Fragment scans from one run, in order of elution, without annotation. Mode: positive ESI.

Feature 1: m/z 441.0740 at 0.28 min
80.948 68%
82.944 24%
116.991 6%
134.032 2%
135.003 19%
154.970 8%
203.053 100%
204.057 10%
225.034 16%
258.981 4%
261.011 25%
261.057 5%
262.019 2%
263.009 9%
266.074 3%

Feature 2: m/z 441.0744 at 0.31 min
80.948 49%
82.945 21%
116.991 4%
135.002 13%
154.969 15%
203.053 100%
204.057 6%
217.068 5%
225.034 15%
245.063 4%
258.982 4%
259.041 4%
261.012 23%
261.056 14%
261.092 8%
263.008 5%
266.075 3%
288.204 3%

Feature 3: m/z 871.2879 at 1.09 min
145.032 11%
162.059 21%
274.075 2%
291.101 100%
292.104 14%
293.100 5%

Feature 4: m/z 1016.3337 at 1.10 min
145.032 5%
162.058 11%
291.101 100%
292.104 14%
293.099 6%

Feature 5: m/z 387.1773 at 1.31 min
86.098 4%
97.028 6%
116.069 5%
132.102 4%
164.106 7%
192.065 10%
194.116 5%
197.130 9%
212.129 12%
229.155 6%
230.139 100%
242.102 6%
243.134 5%
248.149 4%
307.166 30%
337.179 4%
355.186 20%
373.196 6%

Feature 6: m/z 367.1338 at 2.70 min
73.011 17%
130.050 30%
131.050 5%
136.061 100%
137.063 8%
145.032 74%
147.032 7%
148.061 9%
186.016 6%
203.051 6%
204.124 100%
205.125 12%
206.082 9%
274.072 17%
367.134 16%

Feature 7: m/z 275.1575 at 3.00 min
108.045 23%
118.064 9%
124.087 22%
129.067 11%
130.061 7%
145.031 9%
147.044 10%
156.010 11%
156.082 52%
157.084 7%
159.090 12%
168.082 15%
184.076 100%
185.080 11%
202.085 42%
203.091 7%
204.043 14%
213.115 10%

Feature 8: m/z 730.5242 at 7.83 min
147.043 16%
165.054 8%
262.253 4%
280.265 12%
281.272 4%
298.276 26%
299.278 4%
312.252 36%
313.255 10%
476.297 9%
477.298 4%
548.466 9%
549.470 5%
566.478 55%
567.477 16%
673.374 10%
712.514 4%
730.523 100%

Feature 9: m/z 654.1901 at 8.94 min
494.151 17%
495.157 5%
496.151 7%
520.127 4%
521.143 6%
522.149 6%
524.145 3%
537.173 3%
539.241 7%
594.169 100%
595.172 45%
596.168 47%
597.169 15%
598.180 2%
654.188 6%

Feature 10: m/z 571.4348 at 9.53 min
137.060 17%
203.056 5%
293.209 21%
294.213 4%
313.276 5%
568.400 6%
569.372 4%
569.407 8%
571.433 100%

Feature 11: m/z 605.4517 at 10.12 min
217.200 2%
271.246 2%
327.226 16%
328.233 5%
329.245 5%
603.438 4%
605.452 100%

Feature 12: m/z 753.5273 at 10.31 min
107.085 1%
184.073 2%
201.037 10%
202.034 1%
203.053 14%
204.057 1%
303.224 1%
473.287 11%
474.285 3%
475.298 1%
573.464 5%
574.466 3%
575.480 12%
576.485 5%
577.483 2%
751.505 1%
753.528 100%

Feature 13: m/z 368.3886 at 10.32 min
144.139 18%
368.390 100%

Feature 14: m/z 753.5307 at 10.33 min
148.997 1%
184.072 6%
201.036 12%
202.038 1%
203.054 17%
204.054 1%
219.049 1%
303.232 2%
473.287 12%
474.294 3%
573.463 6%
574.468 3%
575.482 9%
576.485 6%
577.489 1%
751.523 2%
753.527 100%

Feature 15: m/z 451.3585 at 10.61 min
171.084 15%
187.035 82%
187.078 100%
188.080 18%
197.097 23%
213.089 16%
227.104 36%
241.123 17%

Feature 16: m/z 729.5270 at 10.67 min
201.036 16%
202.039 2%
203.052 17%
473.288 12%
474.291 4%
549.471 5%
550.475 3%
551.481 11%
552.480 8%
727.476 2%
729.528 100%

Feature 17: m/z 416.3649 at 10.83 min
122.072 3%
149.095 2%
150.068 32%
151.075 100%
152.081 12%
177.091 9%
191.106 22%
192.109 4%
205.122 5%
416.366 34%

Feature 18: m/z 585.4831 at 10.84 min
81.071 1%
107.086 2%
109.099 1%
121.100 1%
135.116 2%
203.054 2%
306.276 1%
308.330 2%
329.246 19%
330.248 4%
430.440 2%
558.017 6%
568.510 4%
569.519 2%
583.471 11%
585.485 100%

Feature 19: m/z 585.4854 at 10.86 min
95.089 3%
107.085 4%
145.097 3%
161.130 3%
163.154 3%
203.055 4%
273.184 3%
329.246 21%
330.249 6%
336.364 3%
430.443 5%
524.522 3%
558.013 10%
559.013 3%
568.513 12%
583.388 3%
583.466 16%
585.486 100%

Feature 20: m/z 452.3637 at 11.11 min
186.064 15%
203.049 19%
408.462 13%
452.366 100%

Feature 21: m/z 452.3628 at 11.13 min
186.066 35%
187.035 42%
203.051 43%
452.367 100%

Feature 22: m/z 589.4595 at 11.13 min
268.264 5%
311.234 8%
365.112 6%
558.017 7%
587.542 13%
589.457 100%

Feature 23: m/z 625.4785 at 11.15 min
369.242 6%
393.971 3%
415.973 2%
455.988 3%
475.994 3%
477.991 5%
540.007 11%
541.011 2%
558.019 5%
622.029 100%
623.032 27%
625.480 10%

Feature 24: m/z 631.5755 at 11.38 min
304.261 3%
306.279 100%
307.284 24%
308.292 11%
309.298 3%
324.290 46%
325.291 8%
326.297 7%
353.242 4%
571.449 6%
629.410 3%

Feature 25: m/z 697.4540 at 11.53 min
80.948 27%
82.945 10%
639.494 100%
640.501 45%
641.505 16%

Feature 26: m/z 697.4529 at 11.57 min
80.947 18%
82.945 4%
639.494 100%
640.495 49%
641.508 9%

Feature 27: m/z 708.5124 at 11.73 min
439.205 7%
440.206 2%
495.266 58%
496.267 17%
497.272 3%
551.329 83%
552.334 32%
553.332 7%
607.391 100%
608.284 3%
608.396 37%
609.397 7%
663.346 2%
663.453 82%
664.458 44%
665.464 11%
708.519 3%

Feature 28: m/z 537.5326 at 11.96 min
281.293 15%
282.279 100%
283.282 23%
299.307 25%
300.311 6%
537.532 4%

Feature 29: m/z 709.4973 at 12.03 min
90.980 5%
607.391 5%
641.511 100%
642.519 52%
643.520 9%
644.513 4%
705.798 4%
706.140 10%
706.455 4%

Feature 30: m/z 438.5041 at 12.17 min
438.504 100%

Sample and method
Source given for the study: food metagenome
Mass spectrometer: maXis
Sample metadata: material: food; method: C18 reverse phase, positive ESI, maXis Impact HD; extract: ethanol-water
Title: GFOP - Food - Plate1-26;28
